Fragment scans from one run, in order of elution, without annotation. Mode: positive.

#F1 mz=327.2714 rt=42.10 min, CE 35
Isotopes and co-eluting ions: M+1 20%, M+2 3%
143.0443/4
155.1502/2
156.9139/2
213.1907/5
227.1554/5
249.2164/8
281.1752/2
291.1507/3
309.1673/100

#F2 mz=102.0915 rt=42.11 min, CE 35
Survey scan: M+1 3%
57.0183/100
58.0893/35
70.0589/21

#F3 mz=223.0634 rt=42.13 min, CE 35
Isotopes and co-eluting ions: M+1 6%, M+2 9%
182.9678/3
207.0945/100
208.0912/18
209.0042/7

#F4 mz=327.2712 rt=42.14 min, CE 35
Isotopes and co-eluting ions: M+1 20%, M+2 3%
129.1498/4
143.1576/2
199.0975/2
213.1622/5
227.0878/6
249.1949/9
281.1361/4
291.2989/4
309.1972/100

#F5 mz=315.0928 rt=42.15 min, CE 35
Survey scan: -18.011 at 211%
109.1015/3
124.1538/6
135.1300/9
139.8847/5
172.1046/5
173.1844/3
184.1118/6
220.2092/4
223.1418/41
228.1890/5
243.2604/8
249.0584/5
251.1395/6
255.0857/4
256.2988/10
267.1272/3
269.1378/17
273.0099/7
273.9384/17
278.1631/3
279.2477/9
283.3067/40
284.2360/3
287.2082/7
294.7795/5
297.2673/100
301.2629/3
306.8961/10

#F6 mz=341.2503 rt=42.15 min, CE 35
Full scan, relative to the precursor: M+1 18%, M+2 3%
135.1243/5
217.1947/2
231.2340/3
305.2665/3
323.2350/100

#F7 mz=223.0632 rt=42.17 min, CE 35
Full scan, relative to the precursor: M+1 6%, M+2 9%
207.0429/100
208.1356/20
209.0518/6

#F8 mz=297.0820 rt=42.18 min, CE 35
281.0988/100

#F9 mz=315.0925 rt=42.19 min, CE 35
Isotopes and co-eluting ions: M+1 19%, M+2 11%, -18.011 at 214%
114.8844/2
165.1858/3
168.9842/3
187.0150/5
210.2473/3
223.2140/13
233.2815/3
246.1874/2
254.2796/7
269.2178/5
271.2519/3
272.2448/4
273.8126/10
279.0179/3
283.2826/31
284.1672/3
287.3185/4
297.1789/100
301.0654/5
306.2791/2
307.2300/2

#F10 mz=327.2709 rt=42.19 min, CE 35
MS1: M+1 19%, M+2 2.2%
129.1324/3
143.0949/2
155.1536/3
213.2353/7
227.1479/6
249.3005/8
281.1391/3
291.2611/4
309.1396/100

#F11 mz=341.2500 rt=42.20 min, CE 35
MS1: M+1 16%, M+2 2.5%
147.1348/2
149.1392/2
161.2046/2
231.1744/3
245.3014/3
247.2581/6
305.3298/3
323.2814/100

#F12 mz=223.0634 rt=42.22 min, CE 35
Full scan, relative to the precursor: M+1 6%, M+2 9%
207.1324/100
208.0976/14
209.0355/6

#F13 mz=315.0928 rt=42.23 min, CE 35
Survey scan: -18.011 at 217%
155.1122/2
201.1715/3
211.1652/3
222.8159/8
239.2763/2
251.0808/4
259.1118/3
269.1555/4
272.0324/3
278.3264/5
279.2930/3
283.2181/19
296.2947/28
297.0821/100
300.9467/3

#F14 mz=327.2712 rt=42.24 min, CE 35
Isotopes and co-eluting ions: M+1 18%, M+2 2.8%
129.1621/5
143.1263/3
155.1480/2
199.1996/3
213.1469/5
227.1677/6
249.2783/7
281.1716/3
291.2391/5
299.2377/2
309.1494/100

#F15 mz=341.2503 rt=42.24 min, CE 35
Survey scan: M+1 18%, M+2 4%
135.1462/4
147.1232/3
231.2404/2
245.1902/2
305.2699/3
323.2323/100

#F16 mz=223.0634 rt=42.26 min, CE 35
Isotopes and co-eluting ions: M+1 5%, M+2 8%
182.9729/3
207.0830/100
208.0662/19
209.0153/8

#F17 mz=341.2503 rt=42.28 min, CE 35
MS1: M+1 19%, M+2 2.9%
135.1485/5
147.1607/3
217.1295/2
231.2094/2
245.2010/2
247.2138/5
305.2917/3
323.2710/100

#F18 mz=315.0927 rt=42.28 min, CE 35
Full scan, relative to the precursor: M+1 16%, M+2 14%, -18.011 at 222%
114.0820/3
119.0206/2
131.0469/2
150.8883/3
157.1116/2
166.2113/4
177.2288/6
195.1318/5
223.1806/5
226.0052/3
236.1843/6
237.0381/4
255.0623/3
258.0304/4
264.0364/3
269.1194/15
270.0705/4
273.1938/3
274.1801/4
279.0473/7
281.0074/6
283.2936/84
284.0435/7
292.0076/7
296.2189/45
297.1003/100
298.1320/7
301.0152/3

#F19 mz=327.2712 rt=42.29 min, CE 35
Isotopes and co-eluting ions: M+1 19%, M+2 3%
129.1444/3
143.1250/2
155.0635/2
169.0477/2
213.1932/6
227.1450/5
249.3000/8
281.2260/3
309.2232/100

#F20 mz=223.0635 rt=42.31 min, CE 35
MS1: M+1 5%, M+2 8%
183.0016/4
207.0580/100
208.1175/19
209.0619/7

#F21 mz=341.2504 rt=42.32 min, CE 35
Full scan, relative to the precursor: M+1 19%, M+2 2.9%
147.1870/2
231.1005/2
247.2615/6
305.2267/2
323.2657/100

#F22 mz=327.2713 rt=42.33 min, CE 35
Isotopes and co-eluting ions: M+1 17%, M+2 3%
129.1533/4
143.1517/3
155.0245/3
169.1362/2
213.1533/6
227.2003/4
249.2051/11
281.1387/3
309.1566/100

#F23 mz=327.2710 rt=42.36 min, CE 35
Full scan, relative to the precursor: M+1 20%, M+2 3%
129.1047/4
143.1428/2
213.1914/6
227.1086/5
249.0988/9
281.1681/4
291.2226/4
309.1463/100

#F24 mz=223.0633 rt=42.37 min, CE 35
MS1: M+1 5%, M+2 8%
207.0795/100
209.0119/8

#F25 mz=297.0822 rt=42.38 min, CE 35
279.4310/4
281.1187/100

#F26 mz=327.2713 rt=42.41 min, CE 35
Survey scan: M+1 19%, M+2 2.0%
143.0690/4
169.1985/2
213.1334/7
227.1406/5
248.7346/2
281.1562/4
291.1860/5
308.6938/12
309.3000/100

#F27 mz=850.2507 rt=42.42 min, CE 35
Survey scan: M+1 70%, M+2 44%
250.9465/12
266.9403/16
274.9174/13
281.2763/51
326.8582/9
341.1069/14
355.1176/100
370.8641/25
378.3813/5
388.1227/5
429.0660/39
431.2960/14
444.9214/59
465.3554/4
502.5834/8
503.2483/7
527.1266/8
589.5815/7
614.2424/5
666.6767/6
676.7397/12
738.1154/5
794.2313/18
805.5279/5
811.9860/9
814.2010/69
816.1098/6
818.3245/8

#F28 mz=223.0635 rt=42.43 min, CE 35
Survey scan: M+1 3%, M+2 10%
205.0950/2
207.0718/100
209.0892/8

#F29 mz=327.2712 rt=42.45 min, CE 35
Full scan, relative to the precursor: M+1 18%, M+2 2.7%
129.0706/4
143.1083/2
199.1198/2
213.1610/5
227.0699/4
249.2923/8
281.2018/5
291.1621/3
309.1687/100

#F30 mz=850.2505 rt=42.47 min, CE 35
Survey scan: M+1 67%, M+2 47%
266.9894/37
279.1726/4
281.0999/31
284.9756/3
296.9712/6
325.1838/28
326.9576/3
341.2632/22
355.0803/100
371.1503/13
429.1836/27
444.8967/31
489.3081/4
502.9136/12
518.7493/8
569.2638/4
575.5351/6
576.7918/6
589.4973/5
592.9109/3
596.2258/4
597.3727/3
693.8276/9
738.3453/5
743.1766/9
756.3389/5
814.4183/41
815.0699/14

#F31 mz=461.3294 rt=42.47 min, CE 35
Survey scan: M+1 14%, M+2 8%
177.0808/4
191.0412/22
193.0290/100
207.0643/85
209.0383/16
211.0187/5
224.9218/12
443.2794/4

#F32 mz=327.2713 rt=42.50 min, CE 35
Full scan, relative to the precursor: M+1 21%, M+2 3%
129.0974/3
143.0981/3
155.1706/3
199.2254/2
213.1875/7
249.1870/10
291.2274/5
309.2077/100

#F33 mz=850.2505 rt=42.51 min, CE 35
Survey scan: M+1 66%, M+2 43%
249.2844/3
251.1785/3
267.2019/14
280.9950/73
292.1013/6
325.3755/6
327.1417/4
340.9771/6
355.0846/100
369.1895/6
370.7601/19
429.0541/30
445.1174/26
449.6674/9
466.9755/7
502.5614/4
503.2181/26
518.9186/5
524.4888/4
577.0558/21
718.6447/4
755.4697/7
802.6240/3
808.5671/3
814.0649/55
814.8882/10
831.3576/9

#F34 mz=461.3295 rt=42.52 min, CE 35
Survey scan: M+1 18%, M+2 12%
177.1386/3
191.1293/19
193.1070/100
207.0540/79
209.0953/22
210.9242/4
224.8296/8
420.2888/2

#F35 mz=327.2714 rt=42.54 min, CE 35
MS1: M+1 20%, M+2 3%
109.1014/3
141.0288/2
143.0719/4
155.1147/3
169.0624/2
183.1298/2
213.1133/6
227.0799/8
247.1693/3
249.2710/10
291.1957/5
307.3297/3
308.2616/9
309.2272/100
310.2367/17

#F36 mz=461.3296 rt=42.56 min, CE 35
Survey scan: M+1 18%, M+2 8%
177.0748/3
191.1010/17
193.0334/100
207.0324/85
209.1549/20
210.9113/4
224.9640/11
443.4152/2

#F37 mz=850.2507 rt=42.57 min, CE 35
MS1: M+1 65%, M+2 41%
250.8085/2
265.0753/7
267.2263/9
281.0921/36
284.8603/3
299.0797/6
338.0573/2
341.1531/3
355.0244/100
370.8617/17
407.3568/4
414.4678/3
429.1063/27
444.6830/16
502.3546/3
503.3163/9
518.7610/8
550.2347/3
655.0963/3
721.1942/2
814.5466/24
832.4126/7

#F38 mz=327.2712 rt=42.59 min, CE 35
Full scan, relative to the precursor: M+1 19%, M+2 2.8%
123.0913/2
129.1405/4
143.1410/3
155.0926/3
169.1858/2
213.2232/5
227.0969/5
249.1896/7
281.2798/2
291.2978/4
309.0784/100
310.2205/16

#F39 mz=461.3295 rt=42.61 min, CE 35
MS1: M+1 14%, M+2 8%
177.0471/3
191.0874/14
193.0531/100
195.0794/3
207.0687/98
209.0924/21
210.9937/4
224.9276/12
226.9130/2
247.8778/2
443.3634/3

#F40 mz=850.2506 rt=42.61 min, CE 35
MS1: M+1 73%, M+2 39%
251.2157/3
267.1855/14
281.1512/27
297.2485/5
325.3625/5
341.1021/6
355.0160/44
357.8851/8
370.9067/26
429.0069/28
444.7283/20
495.2891/8
503.1340/5
518.7778/7
576.8661/3
592.8149/13
596.4542/13
602.5026/7
731.5522/3
790.5433/15
796.2845/8
803.6052/4
813.2447/6
814.0763/100
831.5057/11

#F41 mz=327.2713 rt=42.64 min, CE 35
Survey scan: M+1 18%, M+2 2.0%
97.0822/2
111.0928/3
129.0099/4
136.9994/3
143.1441/5
154.9794/4
185.0520/3
213.2467/8
227.1173/7
247.1982/3
249.2083/15
250.1213/3
281.2161/4
291.2897/5
307.3075/4
309.2708/100
310.1926/17

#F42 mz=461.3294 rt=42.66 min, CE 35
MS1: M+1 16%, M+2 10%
190.9965/16
193.0486/100
207.0623/82
209.0803/20
211.1248/5
224.9608/11
443.3654/3

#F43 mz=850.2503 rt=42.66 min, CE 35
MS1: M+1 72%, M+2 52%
251.0369/5
264.7380/2
267.0705/23
281.0743/22
285.0568/3
324.9878/3
327.1425/3
341.1789/10
355.1411/100
371.0958/57
415.0042/4
429.0670/16
444.8513/13
502.9119/16
519.0260/13
575.5934/4
576.9874/3
595.9972/4
667.1951/8
776.0931/6
785.3006/9
813.5923/21
814.4554/64
815.1854/4
830.7164/5
831.3997/10
833.2813/3

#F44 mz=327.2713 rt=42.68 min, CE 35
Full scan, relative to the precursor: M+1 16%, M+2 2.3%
97.0876/3
111.1115/3
129.0802/3
143.0553/5
155.1363/3
171.1074/2
183.1428/2
185.0875/2
199.2223/2
213.1716/8
227.0044/7
247.3137/2
250.2175/2
281.2610/5
291.3201/6
307.1500/3
309.2494/100
310.1465/18

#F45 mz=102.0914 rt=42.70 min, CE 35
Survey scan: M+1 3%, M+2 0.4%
60.1530/84
74.0867/11
81.5896/100
90.3973/27

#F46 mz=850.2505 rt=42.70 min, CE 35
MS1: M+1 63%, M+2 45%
248.8856/6
264.9876/12
267.0529/18
281.0788/68
297.0331/22
325.0679/10
341.1497/23
342.4224/4
344.7680/6
355.1868/100
368.9763/10
370.9174/42
415.3735/12
429.0312/34
445.0736/61
462.4711/3
493.0715/6
502.9097/33
516.3539/4
518.7660/12
556.8445/4
575.1995/5
576.6293/6
737.7186/10
792.9499/10
812.9795/9
814.3561/67
814.9948/4

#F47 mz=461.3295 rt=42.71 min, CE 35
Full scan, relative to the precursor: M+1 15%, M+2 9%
177.1529/3
191.0291/21
193.0667/100
207.0354/93
209.1263/20
211.0674/5
225.0158/11
234.1395/3
443.2211/2

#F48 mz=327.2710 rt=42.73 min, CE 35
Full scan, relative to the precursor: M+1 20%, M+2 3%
129.1036/4
155.2010/2
183.0926/2
199.2282/2
213.1434/6
227.2207/5
249.2420/9
281.1072/5
291.3521/4
307.3459/3
309.1541/100
310.2224/15

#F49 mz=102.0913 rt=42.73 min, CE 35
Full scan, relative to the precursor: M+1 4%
55.9284/40
70.0895/36
85.1084/100

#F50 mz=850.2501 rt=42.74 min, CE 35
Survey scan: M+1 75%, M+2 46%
267.2549/15
281.1205/32
325.1478/5
327.3323/2
341.0975/35
355.0383/100
370.8372/19
384.0825/3
388.7720/4
429.1713/10
445.0167/13
502.8821/27
518.6509/3
575.9412/6
576.7553/7
594.2275/3
601.3852/5
625.8053/2
656.2891/4
721.3973/3
763.5091/3
790.3003/5
806.8204/5
814.5179/46
817.4621/5
831.2232/18
832.6281/8

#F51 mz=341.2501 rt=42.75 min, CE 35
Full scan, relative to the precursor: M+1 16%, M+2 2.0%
109.1353/2
149.1774/4
203.1578/3
217.1652/4
231.2436/4
245.1735/3
299.1710/2
305.1897/3
323.2398/100

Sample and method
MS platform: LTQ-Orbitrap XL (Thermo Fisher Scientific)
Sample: a blank or control run
Data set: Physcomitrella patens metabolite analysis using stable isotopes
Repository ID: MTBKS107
